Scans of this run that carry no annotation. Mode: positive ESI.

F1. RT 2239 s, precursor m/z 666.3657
<Mz>621.3093 509.1844 565.2464 335.1761 279.1139 271.2050 453.1214 433.1523 223.0513 199.1687 215.1425 213.1630 243.1736 241.1947</Mz>
<abundance>100 41 13 10 10 8 8 7 4 3 3 2 1 1</abundance>

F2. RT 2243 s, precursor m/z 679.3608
<Mz>660.5935 661.2874 395.3833 633.0238 491.4448 305.3433 622.4175 427.2832 623.4478 357.3462 662.6819 211.0868 635.7871 577.6050 247.2163 615.6923 603.7674 650.3599</Mz>
<abundance>100 97 61 57 51 43 42 42 39 38 31 27 27 27 25 25 25 23</abundance>

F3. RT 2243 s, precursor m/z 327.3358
<Mz>98.9840 233.0360 174.9918 251.0454 153.0692 229.1012 266.9850 224.9782 123.1166 164.9198 133.0856 123.8671</Mz>
<abundance>100 19 15 8 8 6 5 5 5 4 4 3</abundance>

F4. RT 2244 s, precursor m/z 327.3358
<Mz>251.0102 309.1880 281.2291 174.9868 310.1872 299.2701 271.1633 297.0074 177.1837 270.1981 227.1829 224.1742 221.0693 229.1064 197.1819 111.1356 267.0555 269.1412</Mz>
<abundance>100 24 17 8 6 3 3 3 3 3 2 2 2 2 2 2 2 2</abundance>

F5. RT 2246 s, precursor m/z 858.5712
<Mz>207.9974 509.2027 673.5142 184.0729 120.9658 760.4279 651.5336 549.1924 771.4913 531.1835 110.0209 675.4593 487.2205 164.9297 119.0857 691.5240 198.9738 443.2530</Mz>
<abundance>100 35 33 23 20 15 12 7 6 6 5 5 3 3 3 3 2 2</abundance>

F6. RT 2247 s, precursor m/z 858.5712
<Mz>673.6398 771.6117 509.2398 760.5497 651.6653 799.5273 207.9555 718.7052 717.5549 531.2101 402.2637 815.3914 574.2871 184.0433 773.4694 840.4238 691.7125 800.2406</Mz>
<abundance>100 54 45 41 25 20 13 9 7 5 5 5 4 4 4 3 3 3</abundance>

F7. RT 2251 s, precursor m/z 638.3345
<Mz>582.2779 581.2178 579.4944 526.0077 553.2938 621.7638 439.4433 139.1322 551.1309 509.3453 595.2531</Mz>
<abundance>100 12 8 6 6 6 5 4 4 3 1</abundance>

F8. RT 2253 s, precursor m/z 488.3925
<Mz>471.4113 470.4380 472.2810 443.3321 405.3111 406.4711 445.3727 348.2625 479.1843 404.2143 425.1050 267.2484 416.2507 210.1464 387.7627 469.7686 432.2199 403.2998</Mz>
<abundance>100 53 49 15 13 9 8 7 7 7 6 6 5 5 5 5 4 4</abundance>

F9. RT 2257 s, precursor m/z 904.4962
<Mz>207.9975 719.4893 120.9658 209.0014 697.5083 210.0016 718.4857 110.0210 91.0540 817.4667 717.4842 737.4992 93.0697 131.0853 283.0194 105.0693 488.2230 696.5001</Mz>
<abundance>100 45 27 11 10 10 6 5 4 4 3 3 3 3 2 2 2 2</abundance>

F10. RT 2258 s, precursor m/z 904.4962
<Mz>719.5221 817.5922 718.4987 697.5670 806.5660 816.5115 717.6111 805.6417 207.9427 886.6238 845.5457 737.6749 696.5457 815.4956 736.7231 575.3077 818.5167 404.3891</Mz>
<abundance>100 46 17 12 11 8 8 5 5 3 2 2 2 2 2 2 1 1</abundance>

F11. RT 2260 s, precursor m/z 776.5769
<Mz>758.6022 184.0991 678.7076 635.3762 759.3553 465.2806 733.4973 731.5963 573.4824 464.4397 392.3259 662.0996 760.2633 510.4529 612.2187 691.3973 487.6871</Mz>
<abundance>100 11 4 3 3 3 3 3 2 2 2 2 2 2 2 2 1</abundance>

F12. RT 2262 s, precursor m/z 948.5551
<Mz>861.4289 510.2045 509.2031 511.2092 862.4305 860.4279 532.1850 533.1925 531.1816 550.1986 551.2100 863.4983 361.9724 638.2728 817.4638 670.4664 704.2770 111.1368</Mz>
<abundance>100 30 25 21 15 15 6 5 5 4 4 3 3 3 3 3 3 3</abundance>

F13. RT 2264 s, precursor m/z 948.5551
<Mz>861.4406 948.5452 860.5531 862.4478 619.2988 863.5659 620.3456 510.2950 930.8727 618.2350 946.4980 905.5894 930.0829 511.2834 684.5748 859.4136 287.0128 828.4873</Mz>
<abundance>100 56 44 14 10 6 6 6 5 5 5 5 4 3 3 2 2 2</abundance>

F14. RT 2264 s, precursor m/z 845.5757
<Mz>219.1736 163.1113 364.1855 662.4814 346.1759 470.2293 184.0726 786.4937 526.2932 375.3507 652.8151 415.3949 450.5000 508.2849 357.4108 617.8426 170.1781 128.0453</Mz>
<abundance>100 48 22 14 11 10 7 2 2 2 2 2 2 2 2 2 2 2</abundance>

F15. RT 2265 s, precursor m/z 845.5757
<Mz>688.3550 632.3052 744.4540 470.2391 526.3447 219.1429 786.6405 660.6895 827.7566 576.2980 802.5804 662.5669 803.5664 785.9647 745.6920 633.2371 704.7284 203.0612</Mz>
<abundance>100 29 9 9 9 7 5 4 4 3 2 2 2 2 1 1 1 1</abundance>

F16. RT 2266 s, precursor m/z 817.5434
<Mz>481.1693 817.5548 457.2470 799.5824 719.6769 730.2380 785.6917 427.2557 383.2101 482.4991 760.6135 632.4460 737.5952 803.6934 370.9891 463.5489 771.4424 466.0266</Mz>
<abundance>100 95 78 53 17 12 12 11 10 10 10 10 9 8 7 7 6 6</abundance>

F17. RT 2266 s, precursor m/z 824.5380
<Mz>184.0727 387.1694 386.1688 185.0761 167.9786 294.3124 568.2443 606.3361 388.1719 91.0544 641.5123 186.0770 706.3840 131.0846 330.1560 124.9995 341.3012 469.5092</Mz>
<abundance>100 14 11 8 8 6 6 6 4 4 4 3 3 3 3 3 3 3</abundance>

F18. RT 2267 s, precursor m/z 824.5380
<Mz>806.6017 748.5729 765.5040 683.4642 605.4862 665.6073 788.6425 606.4767 766.6483 726.6599 639.5375 737.4633 763.6306 184.0784 807.5463 387.2406 701.7328 774.3376</Mz>
<abundance>100 24 21 21 12 11 11 9 7 6 6 6 5 5 5 4 4 3</abundance>

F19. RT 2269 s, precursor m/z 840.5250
<Mz>840.5167 822.4724 606.3484 699.4567 779.6599 681.5564 622.3956 588.4474 804.5503 604.4459 797.5955 341.3311 633.7906 742.6484 753.5630 655.6449 358.1958 485.3068</Mz>
<abundance>100 90 33 18 17 15 14 13 11 10 10 9 8 6 6 5 5 5</abundance>

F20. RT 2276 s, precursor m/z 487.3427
<Mz>470.3044 469.3319 348.2686 404.2385 471.3200 386.2558 208.0052 205.9763 405.2557 349.3662 442.4034 170.0976 434.1959 191.0692 431.2878 387.1229 292.2311 441.1188</Mz>
<abundance>100 67 34 25 21 8 6 5 4 4 2 2 2 2 1 1 1 1</abundance>

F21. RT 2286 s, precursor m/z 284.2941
<Mz>266.2410 248.2533 267.2207 249.2312 171.2237 227.2555 213.2434 143.1840 136.0990 164.1593 152.1526 142.0800 247.2024 192.2384 129.0755 114.0470 128.0919 149.1360</Mz>
<abundance>100 48 32 17 4 3 3 3 2 2 2 2 2 2 2 2 2 2</abundance>

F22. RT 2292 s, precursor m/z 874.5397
<Mz>689.5876 856.5767 787.4778 815.5403 690.7200 751.3848 824.5990 814.5654 789.3986 671.6618 578.4272 691.7556 842.5725 719.5312 675.7583 629.5952 828.9165 864.9746</Mz>
<abundance>100 53 29 7 6 6 5 5 5 5 5 5 4 4 4 4 4 4</abundance>

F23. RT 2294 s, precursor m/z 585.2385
<Mz>568.1706 211.1149 339.9546 567.3622 566.0516</Mz>
<abundance>100 23 15 11 2</abundance>

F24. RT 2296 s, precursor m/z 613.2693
<Mz>603.9830 469.8364 476.4270 457.3239 539.3020 417.6670 281.2197 569.1528 523.4944</Mz>
<abundance>100 71 67 62 52 46 37 13 12</abundance>

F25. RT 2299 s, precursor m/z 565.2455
<Mz>509.1926 535.2678 363.2079 453.2141 510.1342 547.3050 479.0854 397.1530 364.3078 477.3400 518.4797 492.7015 321.1683 548.1445 436.4810 355.2071 373.2636 491.3541</Mz>
<abundance>100 7 5 5 4 4 2 2 2 1 1 1 1 1 1 1 1 1</abundance>

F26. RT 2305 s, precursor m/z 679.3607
<Mz>661.5343 594.3309 662.3969 660.5757 591.3010 306.2915 459.3088 606.4570 266.9531 398.3216 441.2544 357.1872 373.4138 478.5473 619.8616 620.5894 341.2064 657.5893</Mz>
<abundance>100 52 50 48 29 26 25 24 20 19 16 15 15 14 13 10 8 6</abundance>

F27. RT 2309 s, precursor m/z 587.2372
<Mz>570.1982 569.5491 211.1604 341.9796 568.6599 212.1749 213.1535 340.0038 341.0881 529.3047</Mz>
<abundance>100 34 19 11 7 5 5 4 3 1</abundance>

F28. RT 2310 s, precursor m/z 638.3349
<Mz>582.2454 526.1836 525.1815 581.2392 394.0841 251.7829 393.0846 632.3917 593.7574 167.9911 316.2590 187.8088 337.1949 400.0544 165.0696 297.0393 230.8463</Mz>
<abundance>100 40 18 10 10 7 6 6 6 6 6 6 6 5 5 5 5</abundance>

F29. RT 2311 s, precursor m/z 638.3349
<Mz>582.2622 581.3117 526.2911 578.5190 595.0773 594.4232 620.3860 383.2717 325.3674 214.0292 412.2845 333.0990 550.5939 549.4500 270.1367 370.1456 283.0996 577.2313</Mz>
<abundance>100 38 15 7 6 4 4 4 4 3 3 3 2 2 2 2 2 2</abundance>

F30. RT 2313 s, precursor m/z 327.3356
<Mz>250.8934 309.1960 281.2506 174.9216 282.2128 283.1494 253.1736 267.0190 268.2444 285.0338 291.2643 177.1976 239.2025 225.0924 310.1245 199.1736 183.1584 129.0871</Mz>
<abundance>100 32 28 10 7 5 5 4 4 4 3 2 2 2 2 2 2 2</abundance>

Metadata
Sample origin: Mus musculus
Instrument: LTQ Orbitrap Velos
Sample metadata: material: brain cortex; strain: C57BL/6J; method: LC-MS/MS lipidomics, positive mode, C18 150 mm; time: 2 days; treatment: wild-type West Nile virus; extract: MPLEx chloroform/methanol, lipid phase
Study: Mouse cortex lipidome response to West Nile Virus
